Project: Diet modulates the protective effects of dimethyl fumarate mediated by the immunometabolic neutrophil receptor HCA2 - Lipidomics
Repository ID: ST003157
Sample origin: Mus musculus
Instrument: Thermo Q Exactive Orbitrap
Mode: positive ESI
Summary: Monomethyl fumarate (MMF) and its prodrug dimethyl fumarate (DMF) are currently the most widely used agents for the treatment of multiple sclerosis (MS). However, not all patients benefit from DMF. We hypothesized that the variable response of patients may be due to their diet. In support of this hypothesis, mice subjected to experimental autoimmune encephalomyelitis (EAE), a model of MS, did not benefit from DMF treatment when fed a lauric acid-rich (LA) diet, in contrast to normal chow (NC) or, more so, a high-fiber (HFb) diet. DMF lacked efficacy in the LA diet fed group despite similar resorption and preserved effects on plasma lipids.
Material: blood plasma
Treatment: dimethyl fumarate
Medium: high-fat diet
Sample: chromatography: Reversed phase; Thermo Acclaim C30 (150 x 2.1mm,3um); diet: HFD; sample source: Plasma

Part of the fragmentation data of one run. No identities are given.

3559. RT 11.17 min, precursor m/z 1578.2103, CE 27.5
124.9998 = 3; 134.7287 = 3; 184.0739 = 100; 185.0775 = 25; 186.0785 = 21; 187.0816 = 3; 464.6085 = 4; 554.4633 = 4; 1019.1195 = 4; 1509.4067 = 4

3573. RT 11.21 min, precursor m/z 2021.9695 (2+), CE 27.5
603.5381 = 16; 625.5189 = 61; 626.5244 = 14; 749.5115 = 53; 750.5120 = 19; 808.5851 = 100; 809.5867 = 32; 1308.6101 = 6; 1594.1986 = 12; 1595.1841 = 10

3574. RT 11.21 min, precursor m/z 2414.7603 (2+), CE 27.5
384.8696 = 10; 400.6084 = 11; 625.5145 = 57; 626.5234 = 16; 664.5109 = 12; 749.5117 = 75; 808.5815 = 100; 809.5873 = 35; 911.0460 = 14; 1132.2919 = 13

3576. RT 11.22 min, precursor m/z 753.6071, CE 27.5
73.0357 = 2; 80.9421 = 1; 86.0967 = 4; 91.9498 = 13; 91.9559 = 4; 125.0007 = 2; 184.0739 = 100; 185.0784 = 2; 671.6877 = 2; 739.9866 = 2

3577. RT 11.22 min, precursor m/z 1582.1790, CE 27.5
146.9821 = 7; 184.0739 = 100; 185.0773 = 7; 219.5315 = 4; 312.4133 = 4; 477.7148 = 6; 556.6129 = 5; 590.2996 = 6; 625.5213 = 9; 808.5847 = 7

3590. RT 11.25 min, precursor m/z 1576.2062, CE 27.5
125.0001 = 3; 184.0739 = 100; 185.0774 = 20; 186.0783 = 10; 198.0890 = 2; 625.5184 = 2; 787.6017 = 2; 788.6106 = 2; 789.6146 = 1

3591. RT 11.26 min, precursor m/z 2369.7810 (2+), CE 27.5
625.5174 = 47; 626.5245 = 14; 749.5105 = 51; 750.5156 = 14; 786.6034 = 39; 787.6050 = 7; 808.5847 = 100; 809.5883 = 36; 1594.1870 = 10; 1595.1935 = 7

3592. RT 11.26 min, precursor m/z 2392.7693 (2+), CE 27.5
625.5178 = 62; 626.5168 = 13; 649.5137 = 14; 749.5113 = 54; 750.5121 = 13; 773.5102 = 12; 808.5850 = 100; 809.5913 = 33; 832.5818 = 17; 1594.1614 = 11

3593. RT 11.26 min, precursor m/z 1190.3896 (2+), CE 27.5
184.0739 = 100; 185.0773 = 4; 603.5435 = 5; 625.5184 = 27; 626.5203 = 9; 749.5060 = 20; 750.5121 = 6; 786.6051 = 11; 808.5833 = 25; 809.5866 = 11

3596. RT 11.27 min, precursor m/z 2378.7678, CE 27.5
184.0737 = 100; 198.0892 = 18; 502.3285 = 20; 506.3614 = 21; 603.5353 = 12; 625.5208 = 40; 749.5063 = 22; 808.5878 = 23; 809.5814 = 20; 1597.1735 = 11

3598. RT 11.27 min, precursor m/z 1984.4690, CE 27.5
184.0738 = 100; 198.0887 = 13; 502.3303 = 29; 506.3577 = 22; 603.5386 = 15; 665.3201 = 12; 749.5209 = 12; 805.5789 = 20; 824.5531 = 14; 1198.8606 = 15

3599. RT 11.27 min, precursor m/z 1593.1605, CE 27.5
146.9821 = 59; 184.0736 = 41; 198.0894 = 22; 272.3057 = 11; 442.0649 = 12; 503.3311 = 12; 603.5402 = 31; 625.5186 = 100; 749.5153 = 53; 808.5889 = 56

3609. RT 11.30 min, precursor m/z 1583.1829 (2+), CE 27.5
502.3309 = 18; 603.5350 = 21; 625.5181 = 94; 626.5290 = 11; 749.5108 = 65; 750.5119 = 14; 786.6038 = 35; 787.6084 = 12; 808.5842 = 100; 809.5847 = 21

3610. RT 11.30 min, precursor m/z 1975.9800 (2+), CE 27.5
603.5389 = 12; 625.5180 = 57; 626.5219 = 20; 749.5118 = 58; 750.5144 = 16; 786.6025 = 40; 787.6060 = 12; 808.5848 = 100; 809.5886 = 33; 1594.2058 = 8

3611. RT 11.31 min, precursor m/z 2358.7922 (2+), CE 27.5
625.5222 = 11; 626.5215 = 8; 749.5150 = 9; 786.6013 = 100; 787.6063 = 29; 808.5900 = 12; 1492.3518 = 8; 1572.2133 = 36; 1573.2032 = 15; 3113.8623 = 7

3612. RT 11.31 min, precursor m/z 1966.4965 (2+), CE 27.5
625.5189 = 7; 749.5192 = 7; 786.6023 = 100; 787.4678 = 5; 787.6072 = 42; 788.6108 = 11; 808.5823 = 11; 1572.2102 = 20; 1573.2008 = 17; 1574.2048 = 6

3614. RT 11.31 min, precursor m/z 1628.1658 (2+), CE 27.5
603.5340 = 24; 604.5411 = 7; 625.5195 = 85; 626.5198 = 35; 749.5107 = 69; 750.5135 = 27; 808.5847 = 100; 809.5875 = 46; 810.5957 = 8; 2590.5715 = 6

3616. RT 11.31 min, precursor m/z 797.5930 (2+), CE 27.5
146.9810 = 3; 173.2828 = 2; 184.0739 = 100; 185.0778 = 12; 224.8048 = 2; 251.7627 = 2; 502.3300 = 3; 506.3696 = 2; 628.5400 = 4; 738.5237 = 4

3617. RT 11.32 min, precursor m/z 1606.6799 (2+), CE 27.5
603.5385 = 26; 625.5169 = 100; 626.5242 = 22; 649.5193 = 43; 749.5128 = 77; 750.5248 = 18; 773.5144 = 23; 808.5858 = 95; 809.5930 = 27; 832.5856 = 38

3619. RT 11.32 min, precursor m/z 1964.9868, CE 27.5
146.9816 = 5; 184.0738 = 100; 349.0375 = 4; 625.5209 = 8; 632.1298 = 4; 749.5104 = 5; 786.6088 = 5; 808.5841 = 6; 913.7791 = 5; 1463.3887 = 4

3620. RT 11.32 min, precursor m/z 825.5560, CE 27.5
60.0813 = 1; 86.0967 = 8; 87.1005 = 2; 91.9509 = 11; 125.0006 = 1; 162.9561 = 12; 184.0739 = 100; 185.0776 = 12; 682.7526 = 2; 766.4781 = 2

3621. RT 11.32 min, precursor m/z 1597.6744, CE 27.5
125.0000 = 3; 146.9822 = 8; 184.0739 = 100; 185.0775 = 6; 625.5183 = 6; 626.5211 = 7; 627.5251 = 4; 750.5150 = 3; 809.5881 = 3; 810.5947 = 4

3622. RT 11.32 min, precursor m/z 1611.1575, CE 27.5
146.9823 = 12; 184.0742 = 100; 198.0895 = 20; 307.5224 = 8; 502.3323 = 34; 506.3606 = 13; 526.3321 = 14; 625.5175 = 17; 803.1852 = 10; 850.7077 = 10

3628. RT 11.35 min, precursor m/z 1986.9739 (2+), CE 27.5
603.5376 = 14; 604.5403 = 4; 625.5185 = 71; 626.5216 = 19; 749.5117 = 64; 750.5166 = 18; 808.5847 = 100; 809.5880 = 32; 1594.1814 = 6; 1595.1952 = 5

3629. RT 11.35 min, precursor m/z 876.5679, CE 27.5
86.0967 = 37; 91.9506 = 16; 95.0862 = 3; 146.9822 = 100; 465.2403 = 3; 603.5375 = 25; 625.4189 = 4; 625.5190 = 88; 749.5120 = 34; 808.5863 = 26

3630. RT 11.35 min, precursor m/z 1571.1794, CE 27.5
124.9998 = 3; 184.0739 = 100; 185.0779 = 2; 198.0904 = 3; 279.6787 = 2; 281.1339 = 2; 390.5582 = 2; 416.3082 = 2; 613.2216 = 2; 777.1467 = 3

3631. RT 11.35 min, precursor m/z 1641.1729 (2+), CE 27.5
603.5374 = 19; 625.5179 = 87; 626.5240 = 34; 649.5179 = 31; 749.5080 = 58; 750.5154 = 27; 769.7907 = 15; 808.5841 = 100; 809.5922 = 52; 2362.5198 = 19

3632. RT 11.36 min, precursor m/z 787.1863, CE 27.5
86.0967 = 3; 125.0003 = 1; 184.0741 = 100; 185.0774 = 2

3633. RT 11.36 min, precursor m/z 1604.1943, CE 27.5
146.9819 = 11; 184.0738 = 100; 232.7995 = 5; 335.7376 = 5; 354.9029 = 6; 619.5074 = 6; 625.5233 = 16; 765.4845 = 8; 808.5822 = 9; 985.6317 = 8

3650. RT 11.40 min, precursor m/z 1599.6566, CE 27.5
146.9819 = 13; 184.0739 = 100; 185.0775 = 10; 198.0897 = 10; 502.3298 = 22; 506.3604 = 8; 625.5197 = 13; 626.5232 = 10; 749.5128 = 7; 750.5182 = 7

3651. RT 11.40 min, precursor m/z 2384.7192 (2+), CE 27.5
603.5360 = 14; 625.5186 = 61; 626.5209 = 35; 749.5110 = 61; 750.5121 = 24; 751.5228 = 9; 808.5848 = 100; 809.5898 = 50; 810.5883 = 13; 812.5253 = 8

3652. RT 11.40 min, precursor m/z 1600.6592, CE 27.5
146.9820 = 25; 184.0738 = 100; 185.0775 = 20; 603.5378 = 11; 625.5173 = 18; 626.5208 = 19; 627.5271 = 13; 649.5161 = 9; 749.5126 = 9; 809.5881 = 11

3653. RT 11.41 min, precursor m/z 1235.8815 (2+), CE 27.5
603.5364 = 19; 604.5430 = 6; 625.5179 = 92; 625.6179 = 5; 626.5223 = 30; 749.5114 = 74; 750.5181 = 19; 808.5854 = 100; 809.5894 = 35; 945.1162 = 4

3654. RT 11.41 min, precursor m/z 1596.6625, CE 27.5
146.9822 = 31; 184.0739 = 100; 625.5182 = 29; 626.5219 = 28; 627.5253 = 12; 749.5123 = 14; 750.5153 = 14; 808.5840 = 12; 809.5884 = 14; 810.5942 = 8

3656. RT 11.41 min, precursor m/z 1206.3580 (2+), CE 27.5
182.4998 = 46; 184.0737 = 67; 193.3944 = 64; 274.8323 = 68; 379.0600 = 76; 514.9572 = 77; 753.6771 = 93; 823.2529 = 87; 1747.4430 = 100

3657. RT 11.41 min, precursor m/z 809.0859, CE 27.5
86.0967 = 32; 91.9503 = 3; 95.0857 = 3; 146.9822 = 100; 184.0737 = 9; 465.2376 = 3; 603.5363 = 19; 625.5185 = 45; 626.5232 = 5; 749.5112 = 8

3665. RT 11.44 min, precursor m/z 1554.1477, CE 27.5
124.9999 = 3; 184.0739 = 100; 786.6035 = 5

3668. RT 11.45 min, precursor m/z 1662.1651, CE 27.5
146.9823 = 59; 603.5345 = 29; 604.5425 = 12; 625.5197 = 100; 626.5201 = 46; 749.5129 = 75; 750.5149 = 35; 808.5862 = 75; 809.5869 = 40; 1012.0350 = 8

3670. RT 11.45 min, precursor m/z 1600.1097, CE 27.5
146.9823 = 29; 184.0739 = 100; 185.0766 = 10; 625.5189 = 22; 626.5204 = 20; 627.5284 = 12; 649.5189 = 15; 749.5200 = 11; 750.5163 = 12; 808.5936 = 9

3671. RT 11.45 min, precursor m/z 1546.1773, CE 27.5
152.8950 = 4; 157.1069 = 4; 179.9058 = 3; 184.0740 = 100; 202.5688 = 4; 202.7854 = 4; 264.2206 = 4; 322.3006 = 5; 476.8222 = 6; 844.6514 = 5

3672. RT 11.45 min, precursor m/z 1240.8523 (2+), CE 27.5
253.6218 = 51; 260.0096 = 53; 309.2815 = 64; 625.5244 = 100; 660.9885 = 60; 674.5204 = 65; 712.1109 = 77; 1952.2258 = 72

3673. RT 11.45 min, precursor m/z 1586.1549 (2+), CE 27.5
603.5328 = 19; 625.5164 = 88; 626.5216 = 28; 749.5110 = 72; 750.5185 = 31; 808.5845 = 100; 809.5938 = 48; 916.8122 = 14; 1452.0632 = 19; 2581.9377 = 16

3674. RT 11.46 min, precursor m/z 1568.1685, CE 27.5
146.9818 = 74; 184.0739 = 100; 241.7814 = 19; 577.5233 = 31; 599.5023 = 45; 625.5161 = 100; 723.4968 = 31; 749.5192 = 40; 782.5750 = 28; 808.5831 = 39

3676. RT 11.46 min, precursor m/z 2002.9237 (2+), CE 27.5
603.5391 = 15; 625.5211 = 62; 626.5197 = 34; 649.5217 = 14; 749.5124 = 48; 750.5178 = 19; 808.5871 = 100; 809.5899 = 33; 1459.8301 = 16; 3068.1736 = 15

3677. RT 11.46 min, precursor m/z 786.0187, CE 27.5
86.0966 = 4; 125.0001 = 1; 184.0740 = 100

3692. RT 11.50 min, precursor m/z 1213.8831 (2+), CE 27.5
625.5173 = 100; 626.5209 = 37; 649.5164 = 68; 650.5245 = 19; 749.5110 = 68; 750.5189 = 29; 773.5139 = 31; 808.5853 = 80; 809.5874 = 33; 832.5912 = 28

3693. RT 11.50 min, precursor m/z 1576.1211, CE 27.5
146.9816 = 33; 184.0739 = 100; 185.0771 = 21; 603.5347 = 17; 625.5208 = 79; 749.5146 = 44; 804.1263 = 12; 808.5920 = 35; 809.5660 = 12; 1299.9976 = 12

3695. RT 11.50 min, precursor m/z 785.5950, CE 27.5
56.0714 = 1; 86.0967 = 6; 91.9501 = 6; 96.9594 = 2; 184.0739 = 100; 185.0775 = 5; 204.8674 = 2; 268.8033 = 2; 511.9152 = 2

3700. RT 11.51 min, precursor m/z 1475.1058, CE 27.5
117.0337 = 10; 146.9824 = 65; 220.9562 = 11; 230.1841 = 10; 407.9329 = 12; 409.3051 = 12; 603.5330 = 24; 625.5181 = 100; 749.5056 = 48; 808.5768 = 35

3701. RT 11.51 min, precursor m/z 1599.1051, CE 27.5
146.9823 = 25; 184.0739 = 100; 185.0762 = 7; 603.5378 = 7; 625.5223 = 19; 626.5227 = 14; 749.5140 = 13; 808.5890 = 14; 809.5895 = 7; 956.3940 = 7

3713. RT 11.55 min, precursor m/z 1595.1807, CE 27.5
146.9822 = 70; 184.0744 = 15; 603.5367 = 31; 604.5393 = 20; 625.5177 = 100; 626.5221 = 63; 749.5095 = 48; 750.5134 = 36; 808.5856 = 43; 809.5898 = 38

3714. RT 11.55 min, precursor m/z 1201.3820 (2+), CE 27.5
603.5384 = 16; 604.5427 = 6; 625.5194 = 100; 626.5219 = 39; 749.5120 = 63; 750.5145 = 21; 808.5840 = 70; 809.5927 = 26; 2069.2251 = 7; 2174.0896 = 6

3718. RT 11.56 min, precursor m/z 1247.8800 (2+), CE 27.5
559.8583 = 47; 625.5223 = 100; 649.5164 = 77; 717.6867 = 45; 749.5146 = 92; 779.4565 = 48; 808.5808 = 96; 832.5901 = 78; 1160.2994 = 49; 1425.2010 = 58

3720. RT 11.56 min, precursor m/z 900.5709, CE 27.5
86.0966 = 34; 91.9510 = 18; 146.9822 = 62; 191.0004 = 5; 324.1775 = 5; 489.2410 = 5; 627.5426 = 7; 649.5179 = 100; 773.5092 = 37; 832.5868 = 21

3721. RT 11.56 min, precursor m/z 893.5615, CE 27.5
86.0966 = 40; 91.9494 = 24; 146.9823 = 100; 155.0075 = 8; 514.8712 = 10; 603.5359 = 13; 625.5184 = 82; 710.5759 = 25; 749.5131 = 41; 808.5767 = 32

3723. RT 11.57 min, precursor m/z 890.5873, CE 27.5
86.0967 = 48; 91.9540 = 35; 146.9821 = 96; 181.2335 = 16; 603.5334 = 29; 623.5970 = 15; 625.5197 = 100; 649.5090 = 16; 749.5061 = 50; 808.5793 = 31

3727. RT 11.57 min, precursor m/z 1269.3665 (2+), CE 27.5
189.0454 = 20; 202.9089 = 18; 277.7803 = 23; 481.6354 = 32; 616.2877 = 28; 625.5251 = 47; 636.6186 = 31; 749.5151 = 68; 808.5872 = 100

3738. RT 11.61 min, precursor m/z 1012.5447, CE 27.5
86.0967 = 30; 91.9489 = 32; 91.9538 = 38; 146.9822 = 76; 528.6626 = 20; 625.5181 = 94; 726.7159 = 23; 749.5052 = 51; 808.5871 = 100; 1002.0472 = 20

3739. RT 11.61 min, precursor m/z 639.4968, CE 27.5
71.0856 = 15; 83.0153 = 13; 91.9531 = 45; 373.4399 = 18; 439.4495 = 16; 515.3220 = 17; 592.6208 = 18; 639.4992 = 100

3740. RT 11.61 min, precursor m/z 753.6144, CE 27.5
67.0547 = 2; 81.0701 = 4; 86.0967 = 3; 91.9484 = 4; 91.9543 = 4; 93.0703 = 2; 95.0858 = 2; 184.0739 = 100; 389.3050 = 6; 390.3104 = 9

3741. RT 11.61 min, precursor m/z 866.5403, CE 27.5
86.0967 = 33; 91.9476 = 31; 91.9538 = 55; 141.0777 = 16; 146.9823 = 69; 184.0742 = 100; 421.4216 = 17; 603.5330 = 29; 625.5221 = 77; 749.5030 = 42

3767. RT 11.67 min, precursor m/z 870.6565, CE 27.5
86.0967 = 7; 91.9536 = 6; 125.0003 = 2; 146.9825 = 3; 184.0740 = 100; 384.0682 = 2; 441.0638 = 2; 468.1033 = 2; 687.5328 = 4; 811.5233 = 2

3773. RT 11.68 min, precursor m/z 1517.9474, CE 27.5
104.8381 = 19; 184.0740 = 100; 204.0869 = 41; 401.9803 = 24; 492.5418 = 21; 533.9224 = 25; 853.0720 = 22; 926.1824 = 23; 1049.6039 = 29; 1234.1150 = 26

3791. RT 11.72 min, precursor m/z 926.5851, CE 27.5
75.0594 = 5; 86.0967 = 25; 91.9499 = 7; 146.9822 = 40; 469.2691 = 2; 515.2535 = 5; 653.5522 = 12; 675.5342 = 100; 799.5269 = 33; 858.6022 = 15

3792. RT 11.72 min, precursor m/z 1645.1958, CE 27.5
146.9823 = 84; 184.0737 = 41; 625.5189 = 68; 626.5261 = 26; 675.5329 = 100; 676.5392 = 58; 799.5234 = 38; 800.5305 = 24; 808.5883 = 25; 858.6068 = 25

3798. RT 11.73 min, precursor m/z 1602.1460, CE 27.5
146.9820 = 33; 184.0741 = 27; 653.5518 = 16; 675.5355 = 100; 676.5414 = 55; 799.5325 = 21; 800.5341 = 29; 801.0940 = 9; 858.6066 = 32; 859.6146 = 17

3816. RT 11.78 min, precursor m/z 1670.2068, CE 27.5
146.9823 = 39; 629.5518 = 12; 651.5336 = 62; 653.5533 = 11; 675.5341 = 100; 676.5361 = 10; 775.5269 = 30; 799.5262 = 40; 834.5996 = 22; 858.5986 = 25

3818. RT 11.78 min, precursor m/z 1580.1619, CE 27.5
124.9999 = 3; 146.9820 = 2; 184.0739 = 100; 185.0770 = 6; 198.0883 = 1; 342.5313 = 2; 837.6232 = 3; 895.6013 = 2; 1048.8229 = 2; 1272.5146 = 2

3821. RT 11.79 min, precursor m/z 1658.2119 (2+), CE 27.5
651.5333 = 58; 675.5332 = 100; 676.5426 = 36; 775.5250 = 34; 799.5209 = 48; 800.5308 = 33; 808.5786 = 22; 834.5952 = 45; 858.5983 = 62; 859.6096 = 21

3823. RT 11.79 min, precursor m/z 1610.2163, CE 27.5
124.9994 = 2; 146.9819 = 10; 184.0739 = 100; 184.9060 = 2; 229.8329 = 3; 374.7906 = 4; 651.5375 = 9; 675.5268 = 6; 775.5240 = 4; 799.5265 = 4

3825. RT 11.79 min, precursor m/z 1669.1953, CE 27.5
146.9815 = 56; 649.5195 = 47; 651.5370 = 19; 653.5536 = 18; 675.5327 = 100; 676.5439 = 28; 773.5099 = 16; 786.9966 = 18; 799.5327 = 46; 858.5971 = 21

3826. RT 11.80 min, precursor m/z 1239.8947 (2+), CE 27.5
625.5134 = 52; 651.5290 = 78; 675.5325 = 100; 676.5427 = 28; 749.5201 = 31; 775.5309 = 39; 799.5313 = 56; 808.5817 = 27; 834.6063 = 47; 858.6082 = 28

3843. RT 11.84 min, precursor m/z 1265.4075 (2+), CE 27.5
651.5333 = 37; 652.5391 = 18; 675.5348 = 100; 676.5378 = 57; 775.5268 = 23; 799.5266 = 43; 800.5312 = 29; 834.5997 = 23; 858.6008 = 42; 859.6072 = 30

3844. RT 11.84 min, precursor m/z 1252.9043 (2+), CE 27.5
651.5338 = 100; 652.5390 = 32; 675.5346 = 90; 676.5385 = 42; 775.5292 = 58; 776.5359 = 21; 799.5306 = 40; 834.6026 = 64; 858.5976 = 43; 859.6021 = 20

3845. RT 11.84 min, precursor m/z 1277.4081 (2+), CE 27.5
653.5576 = 12; 654.5591 = 6; 675.5336 = 100; 676.5367 = 59; 677.5435 = 11; 799.5247 = 48; 800.5266 = 30; 801.5418 = 5; 858.6019 = 37; 859.6017 = 24

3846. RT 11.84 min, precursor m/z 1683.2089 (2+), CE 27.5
651.5368 = 29; 675.5356 = 100; 676.5334 = 44; 775.5337 = 22; 799.5256 = 65; 800.5263 = 31; 834.5997 = 30; 835.6048 = 16; 858.6034 = 53; 859.6046 = 38

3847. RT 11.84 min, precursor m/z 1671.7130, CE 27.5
146.9822 = 68; 184.0738 = 92; 651.5348 = 71; 652.5371 = 44; 675.5344 = 100; 676.5377 = 74; 775.5238 = 28; 799.5303 = 32; 800.5303 = 30; 834.6051 = 26

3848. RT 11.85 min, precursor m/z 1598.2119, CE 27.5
115.8376 = 2; 124.9997 = 4; 184.0739 = 100; 185.0772 = 5; 224.2803 = 2; 675.5300 = 3; 953.0660 = 3; 1068.5193 = 4

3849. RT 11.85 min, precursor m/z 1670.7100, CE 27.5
146.9822 = 42; 629.5505 = 12; 651.5340 = 64; 653.5511 = 11; 675.5342 = 100; 676.5370 = 13; 775.5272 = 28; 799.5286 = 30; 834.6022 = 23; 858.5997 = 22

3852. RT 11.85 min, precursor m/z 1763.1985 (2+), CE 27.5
651.8140 = 11; 653.5579 = 10; 675.5323 = 100; 676.5378 = 57; 754.7000 = 10; 799.5250 = 72; 800.5196 = 38; 858.6022 = 81; 859.6057 = 36; 1284.0836 = 12

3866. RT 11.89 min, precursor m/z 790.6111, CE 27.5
86.0966 = 4; 91.9524 = 5; 104.1076 = 1; 125.0000 = 1; 184.0740 = 100; 185.0777 = 3; 186.0780 = 2

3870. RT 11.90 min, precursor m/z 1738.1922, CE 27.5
146.9818 = 46; 651.5361 = 55; 675.5367 = 100; 773.0328 = 18; 775.5264 = 41; 799.5349 = 55; 834.5986 = 28; 858.6049 = 52; 940.9538 = 20; 1012.7160 = 23

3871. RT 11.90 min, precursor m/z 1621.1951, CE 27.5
146.9818 = 100; 184.0734 = 48; 625.5228 = 73; 626.5259 = 52; 651.5360 = 78; 652.5438 = 38; 750.5053 = 30; 775.5162 = 39; 809.5997 = 32; 834.6073 = 29

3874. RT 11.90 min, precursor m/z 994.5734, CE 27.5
86.0969 = 24; 91.9471 = 15; 91.9533 = 46; 146.9819 = 36; 473.0897 = 8; 578.1236 = 10; 653.5497 = 12; 675.5352 = 100; 799.5247 = 33; 858.5884 = 12

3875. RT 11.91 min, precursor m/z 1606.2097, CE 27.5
146.9819 = 20; 163.0784 = 7; 184.0740 = 100; 184.1503 = 7; 226.0469 = 7; 257.7603 = 9; 482.2019 = 9; 675.5342 = 12; 676.5348 = 13; 1146.8109 = 15

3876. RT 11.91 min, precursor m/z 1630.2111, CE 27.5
146.9820 = 20; 184.0740 = 100; 216.0982 = 7; 307.2067 = 8; 350.4176 = 8; 605.9742 = 11; 653.5676 = 13; 679.8052 = 10; 799.5417 = 12; 893.7999 = 15

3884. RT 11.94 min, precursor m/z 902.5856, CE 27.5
85.1021 = 2; 86.0968 = 31; 91.9487 = 4; 91.9549 = 4; 146.9823 = 84; 491.2526 = 3; 629.5540 = 24; 651.5348 = 100; 775.5260 = 40; 834.6016 = 23

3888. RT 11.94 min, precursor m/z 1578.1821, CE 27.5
146.9815 = 74; 262.1823 = 32; 596.3348 = 34; 599.7524 = 32; 675.5366 = 100; 683.5004 = 46; 742.5719 = 48; 779.4163 = 50; 799.5274 = 35; 1479.0142 = 37

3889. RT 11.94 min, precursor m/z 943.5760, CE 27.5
86.0966 = 23; 91.9494 = 80; 91.9557 = 28; 146.9820 = 38; 418.1565 = 16; 609.1430 = 15; 675.5348 = 100; 799.5250 = 37

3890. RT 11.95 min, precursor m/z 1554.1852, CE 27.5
146.9815 = 100; 184.0733 = 41; 537.5326 = 48; 651.5303 = 81; 683.5038 = 90; 1085.3158 = 42; 1105.6797 = 42; 1212.5155 = 42; 1430.1224 = 46; 1468.4438 = 43

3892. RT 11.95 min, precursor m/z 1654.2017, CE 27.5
146.9819 = 100; 432.3131 = 42; 486.6422 = 45; 581.3871 = 52; 605.6411 = 59; 675.5367 = 89; 676.5402 = 65; 799.3072 = 56; 799.5228 = 55; 1033.1409 = 56

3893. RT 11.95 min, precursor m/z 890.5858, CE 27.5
86.0967 = 60; 91.9486 = 43; 91.9545 = 31; 146.9819 = 100; 184.0754 = 25; 350.9966 = 23; 398.2839 = 22; 639.5313 = 83; 649.5181 = 22; 763.5255 = 36

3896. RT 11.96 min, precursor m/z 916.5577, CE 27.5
86.0971 = 69; 91.9489 = 40; 146.9825 = 100; 184.0741 = 41; 214.0004 = 25; 229.1823 = 28; 461.7319 = 25; 651.5309 = 52; 675.5383 = 97; 799.5223 = 27

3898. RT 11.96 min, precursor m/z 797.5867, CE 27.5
60.0811 = 1; 86.0966 = 5; 91.9495 = 1; 125.0003 = 1; 146.9822 = 3; 184.0740 = 100; 185.0774 = 7; 186.0789 = 2

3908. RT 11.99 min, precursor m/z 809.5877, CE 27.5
86.0967 = 35; 146.9823 = 100; 147.9858 = 5; 184.0739 = 90; 185.0776 = 10; 604.5394 = 23; 625.5214 = 5; 626.5222 = 50; 750.5128 = 11; 809.5925 = 5

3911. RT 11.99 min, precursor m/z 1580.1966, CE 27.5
146.9821 = 74; 184.0740 = 74; 482.3731 = 29; 563.5420 = 53; 651.5370 = 100; 683.4983 = 36; 709.5177 = 87; 768.5855 = 32; 775.5305 = 42; 1383.6775 = 31

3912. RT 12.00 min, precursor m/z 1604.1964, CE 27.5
146.9822 = 60; 184.0742 = 32; 388.9438 = 21; 460.0115 = 20; 675.5331 = 100; 709.5208 = 57; 799.5298 = 42; 827.8090 = 22; 858.5975 = 32; 1248.7922 = 23

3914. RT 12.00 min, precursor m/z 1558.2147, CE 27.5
115.9387 = 4; 163.8383 = 4; 164.6237 = 4; 184.0739 = 100; 188.3936 = 5; 288.7535 = 5; 335.6697 = 6; 1145.4329 = 9; 1304.5088 = 9

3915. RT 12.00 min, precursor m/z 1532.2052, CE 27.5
110.5712 = 10; 146.9820 = 16; 172.9267 = 10; 184.0740 = 100; 190.0802 = 8; 203.1331 = 8; 307.2714 = 8; 355.7435 = 8; 589.5403 = 9; 989.3514 = 9

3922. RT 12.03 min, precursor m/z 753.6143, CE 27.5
84.0598 = 3; 86.0968 = 4; 91.9522 = 13; 137.1098 = 3; 184.0740 = 100; 417.2722 = 4; 751.9719 = 4
